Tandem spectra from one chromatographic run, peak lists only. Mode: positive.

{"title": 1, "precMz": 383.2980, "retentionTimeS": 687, "ms2": [[69.0683,18],[83.0901,12],[93.0649,11],[93.0760,11],[95.0892,31],[97.0705,30],[98.1030,15],[109.1041,47],[109.1119,12],[110.1058,9],[121.1027,10],[139.1082,13],[140.1070,10],[156.1405,100],[163.0725,18],[283.1939,21],[324.1550,12],[343.1328,28]]}

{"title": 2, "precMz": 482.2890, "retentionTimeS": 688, "ms2": [[124.0738,29],[133.0817,22],[133.0861,50],[188.1062,28],[209.0884,22],[253.2122,34],[254.8978,25],[282.8648,24],[283.1745,47],[288.9967,22],[294.0706,22],[367.2682,35],[407.1112,24],[423.4448,28],[425.2887,25],[438.1528,30],[441.3074,100],[442.3096,48]]}

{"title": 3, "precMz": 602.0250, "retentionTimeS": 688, "ms2": [[81.0781,53],[148.0020,47],[163.1432,33],[177.1124,38],[236.9920,65],[256.8578,65],[325.2741,45],[354.8966,36],[373.0064,100],[405.3678,44],[416.1672,33],[427.2775,38],[456.3378,40],[477.0446,60],[506.3560,33],[517.1418,35],[558.4644,42],[585.4054,82]]}

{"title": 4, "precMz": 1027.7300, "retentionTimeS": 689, "ms2": [[164.9207,11],[607.6606,10],[651.0292,10],[800.9474,14],[807.2647,13],[879.0132,12],[987.9823,25],[1008.9805,13],[1027.7419,100]]}

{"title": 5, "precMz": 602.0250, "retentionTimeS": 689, "ms2": [[97.0987,30],[115.9618,39],[122.0625,27],[161.0922,36],[260.8187,30],[321.1872,42],[333.1286,30],[367.1908,30],[374.3021,36],[409.0417,30],[423.2715,54],[461.2833,36],[505.3641,36],[556.3593,28],[561.1843,100],[564.6134,36],[573.5165,76],[585.5058,37]]}

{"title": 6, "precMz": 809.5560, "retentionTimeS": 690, "ms2": [[427.2474,3],[547.7975,4],[578.4897,3],[583.1331,2],[604.1682,2],[624.4760,5],[668.1375,7],[742.5352,2],[764.8442,5],[768.9190,2],[774.1827,3],[777.5400,2],[800.4627,6],[809.5673,100]]}

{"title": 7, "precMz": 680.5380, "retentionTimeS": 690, "ms2": [[145.0913,40],[290.8905,47],[291.0177,36],[377.1629,36],[403.1272,45],[411.9256,36],[422.2860,47],[437.2849,40],[446.9690,33],[477.3252,36],[486.2800,36],[504.8133,44],[508.7273,100],[539.3259,42],[596.3212,35],[602.0313,51],[656.4266,62],[680.5293,38]]}

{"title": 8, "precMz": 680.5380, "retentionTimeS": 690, "ms2": [[173.1144,49],[208.0763,49],[277.0995,51],[307.2546,54],[313.2933,49],[351.2246,49],[385.1880,79],[393.3087,79],[479.2354,51],[485.8212,58],[529.2360,81],[538.4743,49],[582.3877,56],[598.2621,65],[598.4003,81],[628.9410,49],[635.2191,56],[663.4727,100]]}

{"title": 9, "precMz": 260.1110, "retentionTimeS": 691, "ms2": [[124.0705,16],[129.0777,19],[132.9036,16],[137.9747,19],[141.0137,17],[146.1023,16],[173.0202,21],[178.9716,58],[181.0987,19],[187.1470,45],[200.0961,22],[201.0445,33],[214.1236,21],[226.1077,20],[244.1123,52],[245.1174,17],[246.1261,100],[258.1507,29]]}

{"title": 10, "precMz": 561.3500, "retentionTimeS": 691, "ms2": [[123.0425,26],[223.9134,26],[299.0006,23],[303.0394,26],[373.8444,27],[385.1829,33],[386.1693,40],[422.2761,59],[425.1858,23],[430.2620,44],[439.8118,27],[453.2138,23],[506.0479,51],[516.1989,25],[521.3537,32],[532.3417,25],[545.4011,30],[561.3417,100]]}

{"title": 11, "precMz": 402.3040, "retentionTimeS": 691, "ms2": [[124.0887,28],[132.0645,34],[164.9119,31],[176.9768,30],[176.9986,37],[178.0939,31],[218.1844,40],[259.1217,30],[279.2218,37],[287.1162,30],[320.1959,31],[320.2321,100],[331.2905,39],[342.2896,82],[345.1621,31],[361.2551,66],[362.1883,31],[375.1609,30]]}

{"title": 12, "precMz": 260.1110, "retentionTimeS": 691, "ms2": [[106.0635,19],[131.0844,17],[141.0045,15],[145.0626,14],[176.1068,27],[201.0428,17],[219.1021,12],[220.1270,34],[231.1139,26],[245.1125,45],[245.1248,100],[245.7674,14],[260.1134,12]]}

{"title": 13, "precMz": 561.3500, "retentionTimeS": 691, "ms2": [[99.0544,9],[197.1487,8],[211.9242,8],[281.2916,8],[281.3036,8],[302.8340,9],[303.1441,9],[352.0475,8],[354.6872,9],[360.8915,10],[386.3650,9],[397.2733,10],[442.0721,16],[460.7913,8],[474.7953,8],[521.3412,10],[559.4161,9],[561.3419,100]]}

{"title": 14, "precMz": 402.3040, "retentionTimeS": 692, "ms2": [[129.0480,24],[130.0423,50],[139.0314,39],[184.1052,28],[184.8894,26],[213.1996,26],[220.9037,28],[257.0478,33],[271.1447,50],[291.1751,55],[321.2133,24],[321.2749,100],[332.0845,24],[356.1789,43],[375.2400,25],[384.2120,34],[384.9166,25],[402.3065,28]]}

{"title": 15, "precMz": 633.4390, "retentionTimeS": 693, "ms2": [[177.1115,42],[187.0463,100],[218.1280,63],[254.1576,42],[271.0281,70],[283.1913,47],[286.1247,44],[300.6992,44],[363.0418,65],[380.1682,42],[383.2209,70],[384.1945,53],[385.7816,42],[410.1372,100],[428.9319,47],[596.3488,77],[598.3813,44],[617.3550,56]]}

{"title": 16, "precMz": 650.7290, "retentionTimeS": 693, "ms2": [[125.0935,37],[216.0620,32],[249.0611,68],[319.2183,40],[385.1804,37],[399.1568,32],[418.8589,35],[426.0465,35],[441.1114,32],[447.8116,33],[451.2717,37],[452.2429,33],[468.8643,32],[480.8586,33],[583.3974,44],[607.3247,32],[633.4343,100],[646.8858,37]]}

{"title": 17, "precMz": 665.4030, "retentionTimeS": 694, "ms2": [[152.0693,27],[184.0679,33],[231.1029,67],[251.1229,100],[316.9472,27],[331.0487,27],[456.9374,30],[458.7359,36],[467.2185,33],[563.1059,45],[579.8093,29],[581.0513,35],[603.3389,42],[619.3952,30],[620.0670,47],[621.3461,32],[624.2794,30],[637.4670,38]]}

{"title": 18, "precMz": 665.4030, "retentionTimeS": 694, "ms2": [[261.0872,46],[363.1170,42],[392.9779,100],[413.1620,42],[438.6939,38],[445.2722,81],[467.3142,50],[483.7822,42],[496.7454,42],[560.6742,54],[568.3304,38],[583.9469,38],[648.3807,42]]}

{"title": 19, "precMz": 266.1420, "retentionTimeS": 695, "ms2": [[81.0769,6],[95.0842,18],[98.9867,100],[109.0973,5],[109.1028,5],[111.1161,7],[118.0647,5],[184.8815,6],[221.1145,7],[236.1465,5],[239.1073,9],[252.1658,5]]}

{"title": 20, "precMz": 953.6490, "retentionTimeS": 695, "ms2": [[640.7489,6],[694.7875,4],[752.4792,7],[796.7276,3],[798.3759,3],[908.1658,3],[914.0114,4],[920.5922,4],[953.6411,100]]}

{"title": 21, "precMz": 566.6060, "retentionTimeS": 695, "ms2": [[85.0296,28],[135.0773,22],[196.1032,20],[243.9475,27],[270.1002,27],[275.9951,21],[299.2040,20],[306.9921,24],[341.1897,22],[375.8824,25],[436.2307,23],[438.7603,25],[466.0359,26],[481.2415,29],[481.2708,20],[481.2871,100],[482.2812,37],[483.2838,20]]}

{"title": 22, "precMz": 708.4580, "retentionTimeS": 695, "ms2": [[189.0574,5],[226.9566,7],[256.0844,6],[301.0673,5],[305.0742,9],[384.7784,7],[432.2141,5],[437.8928,6],[539.1885,5],[617.4247,6],[636.4804,5],[667.1869,8],[690.6242,5],[708.4618,100]]}

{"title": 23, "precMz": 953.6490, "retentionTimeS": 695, "ms2": [[626.8887,3],[651.8101,5],[658.5817,6],[853.9150,3],[882.1685,3],[907.6942,3],[908.3720,5],[913.7507,3],[936.8447,8],[953.6525,100]]}

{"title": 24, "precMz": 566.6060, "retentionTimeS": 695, "ms2": [[177.0038,23],[223.0884,18],[246.1693,19],[280.2780,21],[312.7866,17],[324.9374,17],[358.1540,39],[396.2020,23],[398.3234,17],[416.1417,19],[420.7601,54],[443.8083,23],[444.8129,21],[466.7046,27],[480.7765,17],[481.2774,100],[509.2587,52],[525.1394,17]]}

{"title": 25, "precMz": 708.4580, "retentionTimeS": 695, "ms2": [[133.9818,5],[201.1164,6],[220.9319,11],[409.2293,7],[465.7282,5],[496.2667,5],[523.2812,6],[565.5053,4],[582.4202,6],[616.4266,5],[649.8738,4],[651.3583,5],[662.4336,5],[662.4613,4],[664.3930,5],[694.3992,6],[700.5622,5],[708.4606,100]]}

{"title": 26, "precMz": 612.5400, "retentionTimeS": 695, "ms2": [[68.0581,4],[112.8982,5],[151.0735,6],[251.1357,5],[255.2069,9],[255.2304,100],[255.2515,6],[256.2383,8],[280.1654,5],[283.2635,91],[284.2640,9],[284.2765,11],[325.1179,5],[332.7460,5],[387.1689,5],[545.2522,8],[572.2533,5],[576.9016,9]]}

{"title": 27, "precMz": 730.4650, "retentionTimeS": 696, "ms2": [[278.0913,14],[301.2178,13],[351.2421,7],[474.1579,15],[503.3142,7],[508.7245,7],[557.3384,10],[569.4999,6],[589.4736,8],[589.5117,21],[590.5148,12],[625.2534,11],[647.3409,6],[650.3941,8],[691.2921,9],[695.4265,19],[696.1138,7],[730.4617,100]]}

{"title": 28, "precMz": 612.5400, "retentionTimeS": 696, "ms2": [[133.0954,5],[203.0631,4],[220.0291,4],[227.1956,4],[239.2330,4],[253.1492,5],[255.2265,79],[255.2382,62],[256.2316,13],[283.2635,100],[284.2668,13],[284.2844,7],[301.0727,4],[341.1365,4],[356.0637,3],[371.2260,4],[528.2720,3],[566.3752,6]]}

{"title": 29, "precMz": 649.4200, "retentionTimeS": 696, "ms2": [[124.0817,58],[196.8207,41],[249.0710,49],[249.1647,36],[287.1280,58],[310.1761,34],[312.1669,34],[346.2391,44],[350.2350,39],[353.7577,56],[359.2056,58],[388.0257,36],[433.2524,71],[461.8010,53],[568.9528,100],[601.1773,42],[603.4334,54],[640.8997,36]]}

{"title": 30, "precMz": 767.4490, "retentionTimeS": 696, "ms2": [[238.8374,3],[307.1050,5],[407.9013,2],[415.7966,6],[487.2621,3],[510.8701,2],[520.2325,2],[520.7222,4],[582.6724,7],[595.3320,2],[599.0418,3],[621.3154,3],[658.9749,6],[679.4786,3],[681.0140,4],[692.3804,3],[700.3860,6],[767.4540,100]]}

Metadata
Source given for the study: cover crops
Preparation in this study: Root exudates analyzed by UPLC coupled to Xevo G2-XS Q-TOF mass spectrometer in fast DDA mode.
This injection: material: root exudate
Project: CoverCrop RootExudates LCMS/MS DDA
Keywords: cover crops
